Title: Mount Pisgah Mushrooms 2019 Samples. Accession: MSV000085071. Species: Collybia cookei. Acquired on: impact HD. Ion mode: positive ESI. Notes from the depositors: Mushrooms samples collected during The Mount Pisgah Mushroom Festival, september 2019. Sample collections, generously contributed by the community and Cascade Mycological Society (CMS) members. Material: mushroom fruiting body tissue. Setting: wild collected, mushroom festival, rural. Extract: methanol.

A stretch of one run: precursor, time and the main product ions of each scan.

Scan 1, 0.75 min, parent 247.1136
mass=84.9989 ab=102
mass=85.0346 ab=142
mass=86.0664 ab=500
mass=88.0095 ab=193
mass=109.9970 ab=220
mass=113.0803 ab=196
mass=132.0770 ab=182
mass=135.9893 ab=122
mass=141.0784 ab=438
mass=144.1149 ab=766
mass=145.1188 ab=121
mass=154.0024 ab=118
mass=156.0787 ab=122
mass=159.9911 ab=93
mass=166.0641 ab=125
mass=201.1036 ab=118
mass=215.0144 ab=603
mass=233.0252 ab=1000

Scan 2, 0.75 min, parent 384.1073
mass=120.0548 ab=45
mass=136.0382 ab=129
mass=162.0554 ab=238
mass=188.0392 ab=151
mass=192.0323 ab=121
mass=206.0495 ab=104
mass=229.1386 ab=44
mass=234.0460 ab=143
mass=252.0574 ab=1000
mass=253.0605 ab=129
mass=301.1076 ab=31

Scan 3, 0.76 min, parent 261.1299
mass=70.0328 ab=114
mass=84.0140 ab=1000
mass=84.0504 ab=139
mass=86.0661 ab=977
mass=99.0150 ab=93
mass=102.0267 ab=294
mass=110.0443 ab=160
mass=130.0415 ab=133
mass=132.0563 ab=234
mass=132.0773 ab=771
mass=144.0573 ab=293
mass=146.0373 ab=184
mass=156.0489 ab=95
mass=159.0694 ab=157
mass=170.0388 ab=106
mass=188.0509 ab=229
mass=197.1093 ab=388
mass=198.0946 ab=105

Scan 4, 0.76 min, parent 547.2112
mass=146.0367 ab=129
mass=159.0688 ab=45
mass=188.0509 ab=1000
mass=189.0541 ab=145
mass=205.0785 ab=214

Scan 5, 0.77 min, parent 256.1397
mass=84.0507 ab=63
mass=86.0656 ab=53
mass=95.0564 ab=59
mass=104.0798 ab=35
mass=105.0420 ab=82
mass=109.0379 ab=212
mass=110.0431 ab=88
mass=120.0544 ab=67
mass=121.0591 ab=57
mass=123.0543 ab=86
mass=124.0135 ab=215
mass=133.0399 ab=60
mass=137.0349 ab=276
mass=151.0527 ab=1000
mass=152.0556 ab=117
mass=172.1141 ab=38
mass=195.0946 ab=40
mass=256.1393 ab=806

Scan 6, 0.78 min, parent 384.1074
mass=110.0434 ab=42
mass=116.0435 ab=44
mass=120.0547 ab=46
mass=136.0372 ab=114
mass=162.0559 ab=216
mass=188.0405 ab=122
mass=192.0315 ab=122
mass=205.0788 ab=31
mass=206.0493 ab=123
mass=229.1402 ab=41
mass=234.0458 ab=135
mass=235.0494 ab=36
mass=252.0575 ab=1000
mass=253.0605 ab=106
mass=301.1041 ab=49

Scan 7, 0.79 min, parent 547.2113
mass=144.0573 ab=32
mass=146.0368 ab=133
mass=188.0509 ab=1000
mass=189.0541 ab=145
mass=205.0786 ab=203

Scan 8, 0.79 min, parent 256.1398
mass=84.0500 ab=60
mass=95.0571 ab=53
mass=105.0430 ab=74
mass=109.0378 ab=260
mass=110.0450 ab=108
mass=120.0555 ab=124
mass=121.0584 ab=118
mass=123.0544 ab=65
mass=124.0138 ab=259
mass=133.0400 ab=64
mass=137.0351 ab=391
mass=151.0521 ab=1000
mass=152.0564 ab=123
mass=166.0647 ab=56
mass=195.0941 ab=57
mass=197.0301 ab=66
mass=199.0889 ab=80
mass=256.1398 ab=732

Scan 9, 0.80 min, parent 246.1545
mass=84.0147 ab=56
mass=84.0505 ab=98
mass=84.9976 ab=388
mass=85.0352 ab=216
mass=86.0667 ab=146
mass=111.0163 ab=107
mass=125.0337 ab=153
mass=132.0756 ab=57
mass=141.0788 ab=61
mass=144.1147 ab=1000
mass=145.1187 ab=69
mass=154.0019 ab=57
mass=157.0626 ab=65
mass=159.9937 ab=57
mass=215.0141 ab=262
mass=233.0257 ab=390
mass=244.1382 ab=60
mass=246.1541 ab=688

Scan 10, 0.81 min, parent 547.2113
mass=144.0569 ab=30
mass=146.0368 ab=141
mass=159.0695 ab=35
mass=188.0510 ab=1000
mass=189.0545 ab=113
mass=205.0785 ab=193

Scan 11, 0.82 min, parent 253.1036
mass=103.0261 ab=68
mass=105.0415 ab=58
mass=110.0441 ab=52
mass=120.0549 ab=1000
mass=121.0574 ab=62
mass=124.0141 ab=47
mass=133.0274 ab=53
mass=137.0367 ab=56
mass=144.0569 ab=47
mass=146.0367 ab=86
mass=151.0532 ab=180
mass=153.0794 ab=68
mass=166.0644 ab=154
mass=167.0685 ab=46
mass=169.0074 ab=37
mass=171.0052 ab=46
mass=205.9769 ab=93
mass=207.0949 ab=53

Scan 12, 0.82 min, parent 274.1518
mass=84.0129 ab=65
mass=84.0494 ab=55
mass=86.0668 ab=67
mass=95.0204 ab=69
mass=97.0359 ab=126
mass=110.0437 ab=50
mass=113.0331 ab=248
mass=129.0774 ab=101
mass=132.0566 ab=58
mass=137.0348 ab=67
mass=144.0577 ab=92
mass=146.0351 ab=71
mass=159.0699 ab=153
mass=172.1118 ab=1000
mass=173.1167 ab=75
mass=188.0496 ab=111
mass=214.1274 ab=59
mass=274.1502 ab=599
